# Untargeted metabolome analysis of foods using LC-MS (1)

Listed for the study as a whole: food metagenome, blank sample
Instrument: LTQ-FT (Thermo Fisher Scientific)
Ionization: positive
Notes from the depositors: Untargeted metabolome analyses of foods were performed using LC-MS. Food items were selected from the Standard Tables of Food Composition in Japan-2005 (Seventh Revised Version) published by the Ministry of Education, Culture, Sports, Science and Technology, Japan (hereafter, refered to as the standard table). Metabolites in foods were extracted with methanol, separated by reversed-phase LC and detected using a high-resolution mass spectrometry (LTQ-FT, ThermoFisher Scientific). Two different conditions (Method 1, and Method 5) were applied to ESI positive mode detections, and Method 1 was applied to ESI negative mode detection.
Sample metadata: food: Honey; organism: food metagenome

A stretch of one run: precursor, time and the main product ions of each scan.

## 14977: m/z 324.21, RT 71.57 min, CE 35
# MZ;int
268.213;100.00
212.168;2.59

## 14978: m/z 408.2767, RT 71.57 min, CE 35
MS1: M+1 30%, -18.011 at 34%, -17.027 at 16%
# MZ;int
391.403;100.00
377.246;58.40
372.858;36.45
363.304;19.93
362.325;39.45
355.220;42.70
349.871;28.61
291.104;18.10
259.323;17.29
204.161;26.64

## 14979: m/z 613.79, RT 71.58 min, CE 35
# MZ;int
596.286;39.06
595.337;57.03
554.149;32.06
507.351;26.59
451.043;39.45
442.157;27.93
432.789;24.79
398.984;26.22
392.459;38.53
352.075;100.00

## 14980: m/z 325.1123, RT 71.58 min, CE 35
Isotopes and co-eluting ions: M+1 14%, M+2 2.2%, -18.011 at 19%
# MZ;int
317.330;15.89
308.244;14.93
289.783;38.18
285.348;17.63
271.958;27.95
270.263;22.62
269.277;100.00
268.205;14.87
217.034;11.81
163.008;11.22

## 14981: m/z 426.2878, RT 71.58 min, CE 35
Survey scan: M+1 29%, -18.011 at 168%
# MZ;int
409.269;17.61
408.271;100.00
407.316;33.15
390.707;21.04
350.428;10.52
338.380;9.25
336.001;40.89
321.881;9.80
284.274;15.72
264.809;15.03

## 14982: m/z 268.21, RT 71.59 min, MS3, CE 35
# MZ;int
252.160;9.28
212.095;100.00

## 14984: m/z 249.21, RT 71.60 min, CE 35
# MZ;int
230.973;23.63
203.069;7.09
193.110;7.18
189.035;11.73
187.036;7.17
174.828;10.03
173.040;100.00
132.936;4.52
116.935;10.02
114.846;36.57

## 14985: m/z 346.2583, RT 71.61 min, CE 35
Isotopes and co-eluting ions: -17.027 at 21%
# MZ;int
331.273;15.65
329.115;36.01
328.181;100.00
314.937;33.50
293.270;12.08
275.245;42.16
241.189;30.03
223.201;21.85
195.104;14.38
189.124;10.44

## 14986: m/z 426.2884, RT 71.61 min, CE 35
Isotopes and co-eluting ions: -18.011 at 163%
# MZ;int
417.059;18.33
408.235;100.00
407.474;35.40
395.364;19.54
390.148;31.35
378.337;15.69
366.340;17.20
340.176;14.49
314.368;12.52
290.045;14.40

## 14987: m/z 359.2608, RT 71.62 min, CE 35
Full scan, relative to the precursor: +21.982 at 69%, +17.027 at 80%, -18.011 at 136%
# MZ;int
350.290;3.27
342.146;2.57
341.291;100.00
331.322;5.28
315.259;2.57
310.312;2.83
286.944;3.91
278.977;3.43
273.218;4.97
171.189;2.74

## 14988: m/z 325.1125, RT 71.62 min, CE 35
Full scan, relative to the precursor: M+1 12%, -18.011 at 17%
# MZ;int
309.064;3.00
308.245;12.01
289.868;57.32
272.042;9.25
270.290;15.45
269.227;100.00
268.177;28.54
259.723;9.27
253.788;6.03
213.149;4.43

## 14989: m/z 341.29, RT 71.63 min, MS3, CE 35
# MZ;int
323.302;100.00
305.325;8.50
299.429;17.16
257.348;11.00
245.385;8.97
233.125;8.58
186.878;12.44
173.044;7.86
149.215;10.99
135.098;14.77

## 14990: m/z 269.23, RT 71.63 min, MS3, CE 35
# MZ;int
218.617;3.82
213.186;100.00
212.052;32.59
167.208;6.09

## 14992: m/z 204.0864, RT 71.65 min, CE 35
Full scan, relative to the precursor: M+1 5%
# MZ;int
186.104;54.30
167.930;100.00
156.007;32.74
149.914;10.53
143.986;18.57
138.014;30.71
127.034;4.30
126.012;25.10
113.964;70.75
95.918;29.74

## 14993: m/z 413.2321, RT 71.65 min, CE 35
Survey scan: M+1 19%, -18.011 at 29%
# MZ;int
395.391;100.00
353.140;12.31
327.140;13.50
325.303;15.70
311.191;19.92
301.180;18.65
299.187;17.15
283.163;13.07
269.184;19.27
255.238;11.79

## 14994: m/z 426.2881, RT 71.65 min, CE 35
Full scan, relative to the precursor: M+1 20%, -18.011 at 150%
# MZ;int
408.329;100.00
395.180;21.66
390.174;17.14
385.781;20.41
381.466;17.68
365.919;22.53
353.384;21.80
335.928;56.74
288.713;13.98
183.076;26.68

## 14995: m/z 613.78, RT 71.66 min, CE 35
# MZ;int
596.316;74.61
595.371;100.00
585.949;27.64
570.807;24.61
558.534;34.50
500.114;24.61
437.064;28.17
433.176;25.98
377.204;35.99
357.142;25.05

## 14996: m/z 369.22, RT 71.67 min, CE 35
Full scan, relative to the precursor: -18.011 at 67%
# MZ;int
359.422;14.50
351.258;100.00
333.098;29.30
309.209;22.41
296.278;16.13
281.071;82.81
269.312;27.49
267.131;16.44
249.254;15.83
207.080;16.16

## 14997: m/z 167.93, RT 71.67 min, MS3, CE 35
# MZ;int
150.026;57.96
140.200;3.99
137.925;27.34
126.060;33.59
123.988;4.61
121.927;3.88
110.000;100.00
68.976;5.97

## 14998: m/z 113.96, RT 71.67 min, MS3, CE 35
# MZ;int
95.989;100.00

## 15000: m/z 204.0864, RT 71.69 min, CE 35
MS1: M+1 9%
# MZ;int
186.010;34.59
167.980;100.00
156.067;19.91
149.951;7.46
144.938;3.70
144.019;12.94
138.023;29.86
125.993;17.79
113.893;64.75
95.927;21.08

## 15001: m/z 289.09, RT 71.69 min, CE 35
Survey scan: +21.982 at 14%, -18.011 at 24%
# MZ;int
280.005;29.42
271.072;100.00
252.956;19.02
242.979;18.47
235.178;8.98
222.989;19.04
208.058;9.81
162.950;18.02
144.934;10.75
127.038;47.80

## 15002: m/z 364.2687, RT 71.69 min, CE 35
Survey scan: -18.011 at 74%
# MZ;int
347.143;21.91
346.314;100.00
320.215;10.60
288.188;9.44
283.122;12.48
277.335;13.42
275.094;40.75
265.290;12.48
203.005;32.91
106.926;11.80

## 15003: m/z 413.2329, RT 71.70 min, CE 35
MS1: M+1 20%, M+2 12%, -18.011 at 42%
# MZ;int
395.239;100.00
325.346;25.24
319.269;23.55
312.758;35.84
311.264;19.40
285.165;30.44
271.155;18.16
269.249;27.25
265.188;19.10
227.061;26.20

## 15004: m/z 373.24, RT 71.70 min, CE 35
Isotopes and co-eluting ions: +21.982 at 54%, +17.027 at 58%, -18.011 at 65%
# MZ;int
356.329;13.96
355.195;100.00
337.336;26.44
324.162;13.37
313.344;12.81
282.900;34.28
281.229;10.09
211.038;17.31
196.938;7.73
185.039;8.05

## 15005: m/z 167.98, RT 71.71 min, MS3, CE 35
# MZ;int
150.013;100.00
138.155;10.83
137.446;3.41
126.929;13.83
126.018;45.70
109.915;89.99
108.234;7.24
99.088;2.98
98.108;4.94
97.167;2.64

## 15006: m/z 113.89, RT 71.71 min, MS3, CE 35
# MZ;int
95.915;100.00

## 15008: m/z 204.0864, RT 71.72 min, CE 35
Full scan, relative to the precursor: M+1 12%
# MZ;int
186.070;44.92
167.999;100.00
162.020;5.71
156.032;27.73
149.942;9.38
144.026;20.94
138.043;31.30
125.973;21.48
113.995;81.69
95.902;17.41

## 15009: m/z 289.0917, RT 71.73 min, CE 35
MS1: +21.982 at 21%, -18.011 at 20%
# MZ;int
280.022;36.16
271.922;8.92
270.998;100.00
253.014;21.12
243.015;8.47
228.761;8.92
222.972;9.41
193.072;5.30
140.894;5.64
126.982;51.95

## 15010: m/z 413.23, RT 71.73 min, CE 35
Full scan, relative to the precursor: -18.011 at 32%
# MZ;int
395.253;100.00
377.310;11.82
327.360;14.87
325.245;11.88
319.230;10.59
313.339;13.96
285.215;10.27
281.931;10.53
269.221;18.41
255.109;12.36

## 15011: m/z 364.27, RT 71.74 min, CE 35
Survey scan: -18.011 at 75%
# MZ;int
355.066;20.79
347.249;100.00
346.312;82.42
328.775;28.47
315.379;21.17
305.151;25.27
295.231;16.99
203.095;35.11
185.152;24.99
184.022;20.41

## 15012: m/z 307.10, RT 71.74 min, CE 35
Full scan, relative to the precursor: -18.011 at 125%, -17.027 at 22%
# MZ;int
288.981;100.00
279.813;5.59
279.071;5.99
271.159;8.67
261.015;11.32
243.167;7.73
229.006;6.87
217.202;15.25
180.859;7.61
145.003;32.28

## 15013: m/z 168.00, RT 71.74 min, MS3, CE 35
# MZ;int
150.018;97.31
140.110;11.83
137.905;57.52
127.073;34.30
126.096;85.94
123.920;4.46
121.817;23.97
109.926;100.00
108.353;23.22
97.705;4.86

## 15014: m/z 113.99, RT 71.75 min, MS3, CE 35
# MZ;int
95.878;100.00
71.794;2.80

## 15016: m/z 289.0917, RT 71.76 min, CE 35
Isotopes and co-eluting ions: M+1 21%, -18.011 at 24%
# MZ;int
280.048;52.88
271.061;100.00
253.132;25.07
247.223;9.49
242.981;10.61
222.762;8.59
199.831;7.69
144.956;20.18
127.043;98.14
96.876;10.72

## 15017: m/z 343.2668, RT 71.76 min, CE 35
# MZ;int
334.352;2.29
326.167;2.34
325.256;100.00
301.687;4.13
294.153;2.45
289.128;2.15
255.080;2.14

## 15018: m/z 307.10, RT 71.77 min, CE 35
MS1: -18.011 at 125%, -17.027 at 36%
# MZ;int
289.022;100.00
279.120;6.12
270.999;13.24
261.163;13.54
253.278;7.52
247.013;7.04
243.013;6.26
221.075;4.78
200.147;5.57
145.077;25.83

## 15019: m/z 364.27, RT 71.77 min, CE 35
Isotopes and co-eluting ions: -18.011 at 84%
# MZ;int
354.873;28.32
347.124;55.42
346.145;100.00
328.128;20.90
277.133;17.52
275.144;60.55
202.967;79.54
201.203;9.34
185.000;10.02
149.066;8.67

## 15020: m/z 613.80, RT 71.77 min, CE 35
# MZ;int
596.264;100.00
595.139;48.36
589.496;32.28
549.240;35.72
540.373;34.35
523.190;28.64
494.196;43.51
433.036;72.80
397.067;55.71
366.272;60.99

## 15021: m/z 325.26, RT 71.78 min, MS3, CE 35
# MZ;int
307.287;100.00
297.244;13.92
289.079;7.87
279.176;11.58
249.198;12.17
247.344;51.56
225.125;11.33
185.026;12.42
164.968;9.32
157.150;8.13

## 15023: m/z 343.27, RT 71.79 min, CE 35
# MZ;int
325.271;100.00
288.981;2.49
283.128;2.01
259.146;4.33

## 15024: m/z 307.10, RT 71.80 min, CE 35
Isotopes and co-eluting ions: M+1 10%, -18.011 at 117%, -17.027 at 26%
# MZ;int
290.073;6.15
289.034;100.00
278.882;5.90
270.995;23.65
260.920;7.91
252.814;5.96
241.034;5.06
209.177;3.26
162.997;3.07
144.989;30.52

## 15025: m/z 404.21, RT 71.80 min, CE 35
# MZ;int
386.968;100.00
369.428;8.71
359.150;4.05
355.196;40.94
351.291;6.57
337.322;24.10
320.259;3.69
293.196;4.17
236.201;4.19
234.995;3.77

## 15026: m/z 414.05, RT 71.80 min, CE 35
# MZ;int
396.362;64.40
395.327;100.00
339.202;13.87
327.155;13.94
325.235;13.39
324.119;61.18
285.120;17.80
269.307;18.81
255.228;19.73
240.046;14.73

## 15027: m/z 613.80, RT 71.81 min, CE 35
# MZ;int
611.268;42.16
596.500;48.00
595.187;69.82
583.985;39.23
541.471;34.20
523.897;100.00
439.303;41.41
398.444;58.35
347.942;73.88
269.960;45.53

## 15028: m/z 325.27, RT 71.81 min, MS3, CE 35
# MZ;int
307.212;100.00
268.933;12.99
255.435;6.08
247.212;40.01
210.971;12.82
187.093;5.94
184.884;7.12
183.020;12.87
171.260;8.85
145.125;5.92

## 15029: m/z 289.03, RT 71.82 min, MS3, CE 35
# MZ;int
271.197;100.00
260.936;55.37
253.150;13.17
243.251;16.05
241.239;11.31
231.159;6.62
223.431;24.45
217.181;6.64
165.345;9.31

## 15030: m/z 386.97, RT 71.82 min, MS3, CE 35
# MZ;int
368.953;18.55
280.925;96.92
265.142;11.27
263.007;70.56
217.250;100.00
192.161;15.95
126.981;34.42
125.318;24.24
118.891;12.39

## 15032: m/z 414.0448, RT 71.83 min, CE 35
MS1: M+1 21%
# MZ;int
396.169;20.26
395.315;11.14
377.687;6.03
325.170;3.90
324.009;100.00
306.261;2.53
294.139;11.13
269.084;2.77
255.166;2.14

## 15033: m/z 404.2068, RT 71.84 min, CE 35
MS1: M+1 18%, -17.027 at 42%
# MZ;int
387.136;100.00
385.829;5.09
376.120;4.17
356.191;3.72
355.257;29.74
350.240;3.84
344.182;11.16
337.320;6.56
280.787;3.16
243.026;8.28

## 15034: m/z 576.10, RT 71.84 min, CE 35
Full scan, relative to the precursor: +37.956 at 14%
# MZ;int
558.490;23.90
539.721;47.24
538.634;13.12
486.541;30.69
485.834;100.00
459.486;16.86
438.141;10.69
422.464;13.06
313.232;12.57
203.053;22.23

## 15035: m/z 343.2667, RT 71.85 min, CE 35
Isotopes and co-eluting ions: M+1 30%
# MZ;int
325.255;100.00
307.192;4.82

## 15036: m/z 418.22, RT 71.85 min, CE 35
# MZ;int
387.111;100.00
369.226;8.30
355.000;4.77
328.209;2.35
281.107;8.93
267.077;3.70

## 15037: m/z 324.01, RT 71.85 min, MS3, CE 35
# MZ;int
306.096;39.97
287.979;100.00
270.109;8.08
269.489;11.92
263.963;4.56
256.630;4.08
251.957;2.66
234.094;23.99
216.142;2.63

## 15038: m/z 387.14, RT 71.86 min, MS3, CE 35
# MZ;int
369.479;45.43
358.318;23.91
290.326;19.34
281.045;100.00
262.903;43.09
223.256;24.37
184.944;41.48
173.069;23.35
145.040;24.08
127.056;14.61

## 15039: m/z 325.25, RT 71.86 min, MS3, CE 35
# MZ;int
307.334;100.00
289.344;14.45
247.074;39.72
215.351;8.37
169.100;10.02
165.193;24.01
155.061;6.63
137.184;13.11
120.735;10.27
95.055;7.21

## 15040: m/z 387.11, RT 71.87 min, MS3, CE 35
# MZ;int
369.388;12.42
280.979;100.00
265.221;37.65
263.096;66.99
223.237;4.54
214.977;9.26
169.132;4.78
145.023;6.90
126.612;10.63
118.944;21.64

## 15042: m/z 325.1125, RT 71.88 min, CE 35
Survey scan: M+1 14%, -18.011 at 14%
# MZ;int
307.077;23.19
288.841;88.18
288.226;6.21
271.017;27.54
269.163;50.63
268.090;100.00
258.823;9.64
253.112;7.81
162.954;11.56
126.917;5.22

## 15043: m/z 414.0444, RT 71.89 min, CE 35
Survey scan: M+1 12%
# MZ;int
396.103;19.70
395.225;9.58
378.316;2.68
323.965;100.00
306.142;2.64
294.057;10.31
255.191;2.40

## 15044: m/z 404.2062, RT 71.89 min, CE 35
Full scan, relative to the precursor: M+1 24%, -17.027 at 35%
# MZ;int
387.014;100.00
373.124;2.90
355.180;10.48
337.299;6.29
284.062;2.16
261.174;3.40

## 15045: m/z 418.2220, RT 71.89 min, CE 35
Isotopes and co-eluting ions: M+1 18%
# MZ;int
387.130;100.00
369.261;3.02
281.031;6.32

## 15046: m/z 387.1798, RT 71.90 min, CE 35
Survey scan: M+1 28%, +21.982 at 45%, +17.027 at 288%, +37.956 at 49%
# MZ;int
368.889;53.61
297.308;18.30
281.232;100.00
265.166;48.10
263.006;86.28
242.159;26.59
233.087;17.18
183.066;23.10
144.905;16.48
127.021;55.81

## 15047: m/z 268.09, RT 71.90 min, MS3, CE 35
# MZ;int
252.154;4.56
212.146;100.00
109.132;3.71

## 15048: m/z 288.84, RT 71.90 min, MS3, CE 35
# MZ;int
271.074;100.00
253.223;31.01
240.997;19.70
222.897;6.55
211.241;15.08
187.081;8.78
127.147;18.47

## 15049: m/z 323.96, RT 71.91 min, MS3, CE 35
# MZ;int
305.918;44.80
287.925;100.00
269.892;27.37
257.816;9.72
251.637;3.62
239.969;13.83
233.957;82.03
227.915;7.22
216.107;8.31
203.872;6.64

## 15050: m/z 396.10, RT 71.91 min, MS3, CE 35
# MZ;int
378.168;100.00
355.229;19.60
329.958;56.40

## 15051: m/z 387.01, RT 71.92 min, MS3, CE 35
# MZ;int
369.325;14.04
341.287;10.93
281.175;100.00
265.229;15.99
263.071;54.93
232.503;10.65
225.061;20.54
221.149;10.76
172.917;10.68
137.117;10.68

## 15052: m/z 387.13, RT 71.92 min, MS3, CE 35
# MZ;int
369.134;15.89
281.166;100.00
265.157;12.08
263.096;55.57
245.055;18.07
233.134;11.58
220.854;3.67
203.088;5.09
126.815;20.56
119.075;20.86

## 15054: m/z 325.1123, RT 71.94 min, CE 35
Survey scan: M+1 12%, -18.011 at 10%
# MZ;int
307.213;20.73
289.027;100.00
288.335;22.34
280.059;10.99
271.043;20.80
269.136;54.10
268.217;27.73
258.812;27.73
144.844;6.29
126.878;5.64

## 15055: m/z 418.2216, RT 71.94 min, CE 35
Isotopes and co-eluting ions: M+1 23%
# MZ;int
387.165;100.00
369.291;4.91
281.140;5.96
267.072;3.54

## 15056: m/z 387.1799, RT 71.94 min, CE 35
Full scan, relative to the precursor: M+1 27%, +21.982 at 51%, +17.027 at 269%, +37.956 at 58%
# MZ;int
369.277;55.62
299.199;10.56
296.927;17.16
281.016;100.00
264.968;26.78
263.123;65.14
244.984;8.80
232.994;17.61
144.825;24.26
127.018;18.92

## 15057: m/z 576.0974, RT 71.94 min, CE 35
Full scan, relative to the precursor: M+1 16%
# MZ;int
558.101;35.42
555.721;11.40
545.765;42.77
486.141;100.00
468.142;14.59
456.312;13.51
396.261;14.53
368.112;13.16
365.373;11.44
311.239;11.33

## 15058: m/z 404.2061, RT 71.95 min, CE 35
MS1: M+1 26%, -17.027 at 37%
# MZ;int
396.107;4.35
388.111;100.00
384.950;3.13
373.077;2.25
370.124;2.31
369.312;3.94
364.246;3.63
356.131;8.14
354.840;2.13
338.234;2.84

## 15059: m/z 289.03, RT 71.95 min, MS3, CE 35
# MZ;int
271.186;100.00
269.371;28.03
253.273;22.83
252.454;25.88
247.846;22.50
241.029;20.36
210.780;57.76
207.350;18.12
163.070;31.08
145.098;30.08

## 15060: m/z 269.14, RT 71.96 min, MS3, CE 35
# MZ;int
253.242;10.93
213.048;100.00
212.181;12.35
184.910;6.63

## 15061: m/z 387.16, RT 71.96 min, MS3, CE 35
# MZ;int
369.181;29.83
281.045;100.00
265.240;28.12
263.137;43.26
245.105;5.98
233.126;22.05
156.978;4.94
144.893;21.04
126.929;19.98
118.926;14.40

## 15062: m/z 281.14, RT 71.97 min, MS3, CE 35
# MZ;int
262.963;100.00
245.281;98.63
145.125;31.84
137.071;67.92
118.488;12.49

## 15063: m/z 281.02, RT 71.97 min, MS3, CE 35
# MZ;int
263.011;100.00
221.137;8.32
214.809;15.77
214.037;7.87
202.806;5.18
145.244;4.78
127.040;23.02
118.991;61.28
96.993;12.00

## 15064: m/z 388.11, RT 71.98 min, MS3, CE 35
# MZ;int
282.113;100.00
280.927;23.91
265.269;19.78
264.052;44.17
262.985;49.98
245.107;27.08
234.243;22.28
233.048;6.66
127.073;14.14
109.806;26.56

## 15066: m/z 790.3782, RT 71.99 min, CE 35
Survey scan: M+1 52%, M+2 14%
# MZ;int
747.941;100.00
648.624;32.84
628.090;23.02
610.188;45.73
603.846;49.80
566.028;27.27
537.726;15.93
490.038;37.48
405.472;31.59
390.186;26.90

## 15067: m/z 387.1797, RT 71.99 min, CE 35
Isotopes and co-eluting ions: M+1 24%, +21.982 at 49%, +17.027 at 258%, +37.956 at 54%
# MZ;int
369.339;16.58
368.266;9.52
281.019;100.00
265.107;28.03
263.050;59.42
245.083;11.05
233.028;16.75
144.990;6.81
126.996;25.78
119.086;14.26

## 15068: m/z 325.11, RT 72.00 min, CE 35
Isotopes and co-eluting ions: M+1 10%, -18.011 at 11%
# MZ;int
307.214;12.55
288.743;99.22
271.066;28.47
269.194;66.65
268.175;100.00
252.919;12.38
247.077;4.62
235.129;4.73
228.866;6.41
163.002;7.50

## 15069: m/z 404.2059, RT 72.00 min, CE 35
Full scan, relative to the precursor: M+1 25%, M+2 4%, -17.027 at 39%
# MZ;int
388.038;100.00

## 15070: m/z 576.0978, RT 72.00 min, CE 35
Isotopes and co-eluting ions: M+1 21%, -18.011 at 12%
# MZ;int
558.232;76.86
557.327;35.11
544.179;16.72
533.754;18.12
504.220;13.39
486.268;100.00
396.433;21.07
380.205;25.29
365.352;26.27
311.097;21.36

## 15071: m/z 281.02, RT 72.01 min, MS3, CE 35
# MZ;int
263.032;100.00
220.846;4.98
215.043;14.01
214.001;8.97
145.078;37.16
137.006;26.98
127.077;30.79
119.232;4.71
108.967;3.37

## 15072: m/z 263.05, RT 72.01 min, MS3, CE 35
# MZ;int
245.087;100.00
233.151;10.96
136.883;2.10
118.660;20.73
109.032;9.68
81.169;2.31

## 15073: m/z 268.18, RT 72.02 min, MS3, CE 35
# MZ;int
253.104;36.33
252.467;6.62
212.164;100.00
183.122;7.86

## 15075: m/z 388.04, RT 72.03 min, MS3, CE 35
# MZ;int
282.141;100.00
266.298;30.42
265.053;20.98
264.118;55.47
263.263;35.13
215.147;21.22
158.104;26.90
144.861;21.26
127.062;37.48
119.138;20.28

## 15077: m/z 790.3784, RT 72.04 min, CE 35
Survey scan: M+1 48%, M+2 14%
# MZ;int
772.656;15.73
665.836;20.12
578.165;16.15
404.000;100.00

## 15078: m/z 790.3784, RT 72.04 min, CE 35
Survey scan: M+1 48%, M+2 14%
# MZ;int
724.745;78.42
658.485;34.84
613.075;100.00
582.160;74.41
507.530;99.56
404.126;88.72

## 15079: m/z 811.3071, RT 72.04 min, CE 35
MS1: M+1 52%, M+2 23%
# MZ;int
793.606;66.85
792.514;35.74
765.346;100.00
673.049;88.09
648.584;39.06
639.066;53.71
588.039;58.59
467.327;47.34
425.198;38.04
334.199;43.29

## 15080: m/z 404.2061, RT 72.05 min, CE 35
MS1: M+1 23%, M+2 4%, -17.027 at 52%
# MZ;int
388.067;100.00
387.367;8.45
314.770;2.69

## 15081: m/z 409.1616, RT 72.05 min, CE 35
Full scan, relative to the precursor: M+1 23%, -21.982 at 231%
# MZ;int
391.478;10.05
390.421;5.31
388.042;6.34
349.112;13.49
347.261;7.32
318.771;5.80
290.250;4.63
289.099;100.00
245.003;4.09
229.135;3.60

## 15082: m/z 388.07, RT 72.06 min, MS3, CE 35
# MZ;int
370.440;32.45
299.189;15.30
282.134;100.00
280.996;27.54
266.165;30.32
264.105;63.82
246.065;12.70
137.982;17.58
126.915;24.79
119.055;28.39

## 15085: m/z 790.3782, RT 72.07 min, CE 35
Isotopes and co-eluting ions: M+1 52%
# MZ;int
736.117;100.00
646.090;46.31
488.180;33.37

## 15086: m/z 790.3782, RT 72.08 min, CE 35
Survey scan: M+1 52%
# MZ;int
773.415;100.00
755.434;17.16
747.522;17.16
650.024;26.27
522.477;23.88
471.093;13.46
467.331;28.44
423.218;23.72
404.156;55.96

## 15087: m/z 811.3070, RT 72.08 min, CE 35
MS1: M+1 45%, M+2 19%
# MZ;int
793.029;93.36
792.104;77.10
778.008;17.43
774.753;32.06
748.950;17.05
667.639;35.94
575.566;30.40
507.447;20.02
431.361;40.94
425.169;100.00

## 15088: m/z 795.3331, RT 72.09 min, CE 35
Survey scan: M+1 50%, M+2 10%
# MZ;int
777.815;4.13
735.589;2.36
453.459;2.54
409.374;100.00

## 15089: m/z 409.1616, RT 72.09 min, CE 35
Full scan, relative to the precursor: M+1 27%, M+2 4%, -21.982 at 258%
# MZ;int
391.149;15.39
385.949;2.96
381.258;4.35
380.334;3.40
379.217;3.92
374.232;4.23
290.093;6.89
289.091;100.00
281.202;4.15
238.292;3.25

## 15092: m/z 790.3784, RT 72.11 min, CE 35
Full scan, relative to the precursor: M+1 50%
# MZ;int
773.556;81.74
755.187;100.00
640.843;40.87
502.617;52.73
